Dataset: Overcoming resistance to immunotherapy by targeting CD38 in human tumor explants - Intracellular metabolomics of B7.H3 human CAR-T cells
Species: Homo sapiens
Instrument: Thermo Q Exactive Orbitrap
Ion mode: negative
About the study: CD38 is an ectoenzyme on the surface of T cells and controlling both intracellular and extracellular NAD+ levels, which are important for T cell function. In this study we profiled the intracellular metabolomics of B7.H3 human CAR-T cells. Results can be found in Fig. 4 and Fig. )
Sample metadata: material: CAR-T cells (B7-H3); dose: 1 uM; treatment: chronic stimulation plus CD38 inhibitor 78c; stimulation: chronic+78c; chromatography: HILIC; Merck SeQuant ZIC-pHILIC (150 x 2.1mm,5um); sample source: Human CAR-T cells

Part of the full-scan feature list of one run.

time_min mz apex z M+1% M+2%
2.95 152.046 2.6e5 - - -
2.95 174.067 2.5e5 - - -
2.95 146.072 2.5e5 - - -
2.95 135.067 2.4e5 - - -
2.95 155.046 2.4e5 - - -
2.95 217.073 2.4e5 - - -
2.95 255.099 2.4e5 - - -
2.95 116.025 2.2e5 - - -
2.95 229.084 2.1e5 - - -
2.95 108.057 2.1e5 - - -
2.95 177.042 2.0e5 - - -
2.95 203.057 2.0e5 - - -
2.95 212.094 2.0e5 - - -
2.95 174.078 1.9e5 - - -
2.95 213.089 1.9e5 - - -
2.95 247.046 1.9e5 - - -
2.95 160.063 1.8e5 - - -
2.95 161.083 1.7e5 - - -
2.95 203.093 1.7e5 - - -
2.97 130.041 5.7e5 - - -
2.97 116.035 3.7e5 - - -
2.99 210.078 2.5e5 - - -
3.01 225.051 5.4e5 - - -
3.01 297.025 1.7e5 - - -
3.03 178.051 9.6e5 1 9 -
3.03 195.041 4.0e5 - - -
3.03 172.025 2.3e5 - - -
3.03 98.949 2.1e5 - - -
3.03 186.041 2.0e5 - - -
3.03 272.883 1.8e5 - - -
3.11 205.035 3.1e5 - - -
3.17 159.067 1.4e6 - - -
3.17 134.036 1.2e6 - - -
3.17 175.062 1.2e6 - - -
3.17 120.057 1.1e6 - - -
3.17 147.067 1.1e6 - - -
3.17 122.036 9.9e5 - - -
3.17 186.078 9.8e5 - - -
3.17 200.094 9.1e5 - - -
3.17 162.067 8.8e5 - - -
